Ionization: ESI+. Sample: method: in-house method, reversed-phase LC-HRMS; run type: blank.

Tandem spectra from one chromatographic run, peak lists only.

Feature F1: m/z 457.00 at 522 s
mz_values <- c(73.046, 114.089, 114.094, 179.118, 209.164, 226.192, 227.177, 228.158, 231.150, 322.248, 340.257, 341.018, 435.334, 436.340, 453.341, 453.372, 453.391, 454.346)
intensity_values <- c(4, 11, 9, 6, 19, 7, 10, 10, 6, 18, 6, 7, 29, 12, 100, 12, 5, 20)

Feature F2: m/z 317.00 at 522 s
mz_values <- c(59.048, 77.039, 80.974, 98.984, 98.986, 130.961, 152.062, 152.107, 153.069, 174.992, 174.994, 176.988, 215.029, 227.899, 251.050)
intensity_values <- c(3, 3, 3, 100, 77, 3, 7, 3, 3, 11, 7, 7, 3, 3, 3)

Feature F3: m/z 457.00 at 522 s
mz_values <- c(73.046, 114.092, 179.117, 209.164, 226.189, 227.172, 228.159, 322.246, 323.251, 324.990, 340.257, 341.018, 435.330, 436.338, 453.313, 453.341, 454.346, 455.342)
intensity_values <- c(6, 15, 6, 25, 8, 6, 6, 16, 8, 5, 5, 9, 61, 21, 5, 100, 25, 6)

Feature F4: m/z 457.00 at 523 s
mz_values <- c(73.045, 89.058, 114.090, 179.118, 205.135, 209.165, 226.192, 227.179, 322.246, 341.014, 342.016, 360.227, 435.330, 435.385, 436.333, 453.339, 454.343, 455.347)
intensity_values <- c(6, 6, 12, 10, 6, 12, 8, 6, 26, 12, 6, 6, 56, 4, 17, 100, 31, 8)

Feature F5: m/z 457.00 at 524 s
mz_values <- c(73.046, 114.089, 147.065, 149.023, 209.162, 226.194, 228.159, 322.248, 323.254, 340.261, 341.016, 429.080, 435.334, 436.335, 453.343, 454.117, 454.352, 455.349)
intensity_values <- c(5, 6, 6, 5, 10, 10, 6, 8, 5, 5, 11, 5, 39, 10, 100, 4, 24, 5)

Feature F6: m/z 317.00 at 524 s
mz_values <- c(59.049, 77.038, 98.984, 151.058, 152.059, 152.063, 152.064, 153.070, 174.986, 174.992, 175.005, 176.987, 176.992, 215.024, 233.036, 233.039, 251.046, 290.863)
intensity_values <- c(3, 3, 100, 3, 3, 3, 3, 6, 4, 15, 3, 4, 3, 6, 4, 5, 4, 4)

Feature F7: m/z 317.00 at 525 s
mz_values <- c(98.984, 130.960, 153.069, 174.992, 174.997, 176.991, 251.045, 251.048)
intensity_values <- c(100, 4, 3, 12, 8, 6, 4, 3)

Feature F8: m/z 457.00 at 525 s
mz_values <- c(73.046, 96.080, 114.093, 147.062, 149.026, 179.117, 207.031, 209.165, 226.191, 228.156, 322.250, 341.018, 435.334, 436.333, 453.341, 453.378, 454.350, 454.363)
intensity_values <- c(13, 6, 22, 9, 6, 6, 6, 13, 6, 6, 22, 15, 70, 16, 100, 12, 36, 16)

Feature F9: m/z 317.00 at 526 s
mz_values <- c(98.983, 174.990, 176.986, 176.988, 176.990, 215.024)
intensity_values <- c(100, 16, 4, 6, 6, 4)

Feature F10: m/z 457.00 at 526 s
mz_values <- c(114.090, 147.065, 209.165, 210.167, 226.192, 227.177, 228.159, 322.253, 323.250, 340.261, 435.332, 436.331, 436.342, 453.343, 453.389, 454.341, 454.352, 455.360)
intensity_values <- c(14, 7, 27, 7, 10, 10, 14, 25, 7, 12, 38, 12, 15, 100, 8, 22, 23, 12)

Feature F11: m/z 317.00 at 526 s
mz_values <- c(77.039, 98.983, 152.061, 152.063, 152.064, 168.057, 174.986, 174.992, 174.996, 175.001, 176.988, 194.181, 215.025)
intensity_values <- c(5, 100, 6, 4, 4, 4, 3, 18, 5, 3, 4, 6, 5)

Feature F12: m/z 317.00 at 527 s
mz_values <- c(77.038, 98.984, 152.061, 174.992, 176.987, 176.990)
intensity_values <- c(3, 100, 3, 16, 5, 7)

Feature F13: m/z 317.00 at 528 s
mz_values <- c(69.069, 77.039, 98.984, 130.962, 136.075, 136.078, 152.061, 174.950, 174.992, 174.996, 176.988, 215.022, 215.026, 235.106, 251.000, 251.006, 254.870, 315.178)
intensity_values <- c(5, 7, 100, 10, 7, 7, 10, 3, 53, 14, 15, 7, 12, 7, 7, 7, 5, 5)

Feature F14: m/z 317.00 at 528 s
mz_values <- c(98.984, 130.961, 136.076, 152.066, 153.068, 174.992, 174.996, 174.998, 176.991, 215.025, 215.026, 233.036, 251.043, 266.993)
intensity_values <- c(100, 3, 6, 6, 4, 11, 6, 6, 3, 5, 5, 4, 3, 3)

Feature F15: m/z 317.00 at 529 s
mz_values <- c(98.985, 98.989, 130.962, 136.076, 152.059, 152.062, 174.992, 174.994, 176.988, 215.026, 251.048)
intensity_values <- c(100, 18, 4, 7, 3, 5, 12, 8, 7, 4, 3)

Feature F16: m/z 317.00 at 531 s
mz_values <- c(77.037, 98.984, 136.079, 152.062, 174.989, 174.992, 174.994, 176.990, 176.992, 215.023, 215.027)
intensity_values <- c(3, 100, 3, 4, 9, 9, 8, 5, 5, 4, 3)

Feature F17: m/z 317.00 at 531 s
mz_values <- c(77.038, 98.984, 98.990, 130.961, 152.062, 164.874, 174.988, 174.992, 174.998, 176.987, 176.988, 176.991, 176.997, 215.026, 233.036, 250.996, 251.000, 251.045)
intensity_values <- c(4, 100, 21, 7, 5, 7, 15, 27, 7, 7, 7, 14, 5, 8, 5, 5, 5, 7)

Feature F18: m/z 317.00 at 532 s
mz_values <- c(98.984, 174.989, 174.992, 174.997, 176.988, 176.992, 215.025)
intensity_values <- c(100, 7, 12, 3, 5, 3, 4)

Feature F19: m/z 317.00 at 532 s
mz_values <- c(98.984, 98.988, 153.066, 153.070, 174.992, 175.000, 176.987, 176.991, 215.026, 233.036)
intensity_values <- c(100, 33, 4, 4, 14, 3, 5, 4, 5, 4)

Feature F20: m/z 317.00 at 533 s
mz_values <- c(77.039, 98.984, 98.987, 98.989, 130.960, 152.062, 153.070, 153.073, 174.992, 174.997, 176.989, 215.025, 215.028, 251.045, 251.048)
intensity_values <- c(3, 100, 44, 16, 3, 5, 6, 4, 12, 3, 6, 5, 4, 4, 4)

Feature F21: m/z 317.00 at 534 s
mz_values <- c(98.984, 98.989, 100.988, 153.068, 153.069, 153.072, 174.993, 176.988, 215.025, 215.028, 215.031, 221.091, 233.038, 251.003, 251.050)
intensity_values <- c(100, 22, 3, 4, 4, 6, 9, 5, 3, 4, 3, 3, 4, 3, 3)

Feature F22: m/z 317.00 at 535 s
mz_values <- c(98.984, 98.990, 153.068, 174.990, 174.993, 176.990, 176.994, 251.046)
intensity_values <- c(100, 13, 4, 9, 11, 6, 3, 3)

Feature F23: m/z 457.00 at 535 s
mz_values <- c(73.047, 85.102, 114.089, 133.089, 147.067, 179.118, 205.134, 209.164, 322.248, 341.020, 429.093, 435.328, 435.336, 436.340, 443.269, 453.341, 454.335, 454.346)
intensity_values <- c(8, 5, 5, 5, 8, 5, 5, 8, 8, 16, 8, 19, 20, 8, 8, 100, 17, 23)

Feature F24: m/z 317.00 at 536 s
mz_values <- c(77.039, 98.983, 98.985, 98.989, 98.992, 124.076, 151.056, 152.060, 152.065, 153.069, 153.073, 174.990, 174.997, 176.989, 215.025, 215.026, 215.029, 228.095)
intensity_values <- c(4, 100, 95, 27, 13, 5, 4, 4, 5, 4, 4, 14, 9, 5, 6, 6, 5, 4)

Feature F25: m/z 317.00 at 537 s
mz_values <- c(98.984, 152.063, 153.070, 174.989, 174.992, 176.987, 176.991, 215.025)
intensity_values <- c(100, 4, 5, 10, 14, 3, 3, 4)

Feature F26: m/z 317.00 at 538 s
mz_values <- c(59.048, 77.038, 80.974, 98.983, 152.062, 174.992, 174.994, 215.025, 233.036)
intensity_values <- c(4, 4, 4, 100, 4, 13, 6, 9, 6)

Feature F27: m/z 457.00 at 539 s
mz_values <- c(73.045, 100.111, 114.089, 147.062, 152.106, 209.164, 210.148, 226.191, 227.177, 322.250, 323.258, 341.020, 343.019, 435.333, 436.327, 451.146, 453.342, 454.344)
intensity_values <- c(5, 5, 5, 5, 5, 16, 8, 8, 8, 13, 8, 13, 8, 27, 8, 6, 100, 26)

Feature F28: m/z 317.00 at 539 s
mz_values <- c(77.038, 98.984, 152.062, 174.986, 174.992, 174.997, 176.989, 176.990, 233.036)
intensity_values <- c(3, 100, 3, 3, 13, 5, 6, 6, 3)

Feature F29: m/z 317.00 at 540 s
mz_values <- c(98.984, 152.062, 174.986, 174.990, 174.996, 176.987, 215.025)
intensity_values <- c(100, 4, 4, 23, 8, 6, 4)

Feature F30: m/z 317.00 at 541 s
mz_values <- c(98.984, 152.060, 152.061, 153.070, 174.992, 174.997, 176.986, 176.989, 176.993, 215.023, 227.902, 233.039, 251.047)
intensity_values <- c(100, 3, 3, 3, 15, 5, 5, 5, 4, 3, 4, 3, 3)
